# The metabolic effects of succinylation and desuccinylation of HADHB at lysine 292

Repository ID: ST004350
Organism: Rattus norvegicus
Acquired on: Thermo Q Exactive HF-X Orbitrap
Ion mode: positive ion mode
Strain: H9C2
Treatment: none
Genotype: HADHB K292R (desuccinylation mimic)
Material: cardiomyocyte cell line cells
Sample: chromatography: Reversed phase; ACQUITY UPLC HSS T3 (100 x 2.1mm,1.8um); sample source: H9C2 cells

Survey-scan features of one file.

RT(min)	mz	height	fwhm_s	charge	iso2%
2.80	129.1024	6.8e6	7	-	-
2.80	341.4050	5.4e6	9	-	-
2.80	710.6467	5.3e6	11	-	-
2.80	619.0727	2.0e6	11	-	-
2.80	695.2151	1.9e6	12	-	-
2.80	156.1018	1.7e6	10	-	-
2.80	695.3608	1.4e6	5	-	-
2.80	993.2991	1.4e6	11	-	-
2.80	994.1059	1.1e6	8	-	-
2.80	158.0964	9.7e5	27	-	-
2.80	151.0756	6.6e5	17	-	-
2.81	431.7096	5.5e6	6	2	-
2.81	552.1750	3.4e6	5	-	-
2.81	620.9385	3.2e6	26	-	-
2.81	275.1417	1.7e6	8	-	-
2.81	615.8157	1.6e6	4	-	-
2.81	83.0649	1.5e6	7	-	-
2.81	689.3566	1.1e6	4	-	-
2.81	512.9630	1.1e6	6	3	-
2.81	365.1563	9.9e5	5	-	-
2.81	115.9646	7.3e5	90	-	-
2.81	155.3883	5.7e5	7	-	-
2.81	85.0514	5.5e5	7	-	-
2.81	229.0268	5.5e5	8	-	-
2.83	552.2860	8.0e6	9	-	-
2.83	327.2016	5.9e6	5	1	-
2.83	827.7529	3.5e6	8	-	-
2.83	320.7233	3.4e6	5	2	-
2.83	552.8422	2.9e6	12	-	-
2.83	993.7024	2.1e6	8	-	-
2.83	707.6461	1.6e6	6	-	-
2.83	993.9025	1.5e6	15	-	-
2.83	78.8959	1.3e6	12	-	-
2.83	78.8641	1.1e6	9	-	-
2.83	342.0071	9.0e5	10	-	-
2.83	78.9119	8.6e5	8	-	-
2.84	694.9314	2.8e6	8	-	-
2.84	619.1922	2.7e6	5	-	-
2.84	349.1827	2.4e6	5	-	-
2.84	993.5013	2.0e6	11	-	-
2.84	612.1848	1.4e6	12	-	-
2.84	614.0639	1.3e6	5	-	-
2.84	78.8801	1.2e6	10	-	-
2.84	499.2685	6.5e5	6	-	-
2.84	78.9279	6.5e5	5	-	-
2.84	155.3640	6.3e5	8	-	-
2.85	84.0448	4.5e6	177	-	-
2.85	297.1593	3.7e6	6	2	-
2.85	619.3179	2.6e6	9	-	-
2.85	151.0051	2.4e6	67	-	-
2.85	619.4408	1.8e6	6	-	-
2.85	302.4722	1.8e6	5	-	-
2.85	615.6925	1.5e6	9	-	-
2.85	336.8585	1.2e6	4	-	-
2.85	695.4984	1.2e6	5	-	-
2.85	213.9827	1.2e6	101	-	-
2.85	705.7911	1.1e6	5	-	-
2.85	417.7399	9.5e5	4	-	-
2.85	336.2255	9.3e5	5	-	-
2.85	239.0896	9.1e5	72	-	-
2.85	704.0732	7.3e5	6	-	-
2.85	128.1073	7.2e5	31	-	-
2.85	111.0158	6.4e5	8	-	-
2.85	155.3571	6.3e5	7	-	-
2.85	114.0869	5.9e5	10	-	-
2.86	552.7301	5.5e6	9	-	-
2.86	425.4806	3.5e6	5	2	-
2.86	383.8885	2.7e6	7	3	-
2.86	566.9724	1.6e6	5	3	-
2.86	613.9415	1.5e6	5	-	-
2.86	182.0322	7.1e5	93	-	-
2.86	163.1411	7.1e5	6	-	-
2.86	197.0790	6.8e5	17	-	-
2.86	165.9829	5.8e5	44	-	-
2.86	78.9145	5.8e5	7	-	-
2.86	253.9506	5.6e5	5	-	-
2.88	406.1636	4.9e6	14	1	-
2.88	312.1643	4.6e6	5	2	-
2.88	140.0734	3.1e6	5	-	-
2.88	587.4521	2.1e6	5	-	-
2.88	506.2710	1.9e6	8	2	-
2.88	778.0669	1.6e6	5	-	-
2.88	552.9529	1.4e6	11	-	-
2.88	393.4737	1.4e6	5	-	-
2.88	699.5028	1.3e6	8	-	-
2.88	417.4918	1.1e6	3	-	-
2.88	615.9468	9.7e5	10	-	-
2.88	160.1332	8.1e5	5	-	-
2.88	78.8826	7.2e5	6	-	-
2.88	102.0594	6.3e5	7	-	-
2.89	84.0643	7.4e6	48	-	-
2.89	425.7349	3.1e6	5	-	-
2.89	539.2839	2.9e6	5	-	-
2.89	717.7050	2.2e6	6	3	-
2.89	180.0657	2.2e6	11	-	-
2.89	387.7288	2.0e6	6	-	-
2.89	190.0892	1.7e6	5	-	-
2.89	387.4788	1.7e6	9	2	-
2.89	615.5695	1.2e6	9	-	-
2.89	442.0761	1.2e6	4	-	-
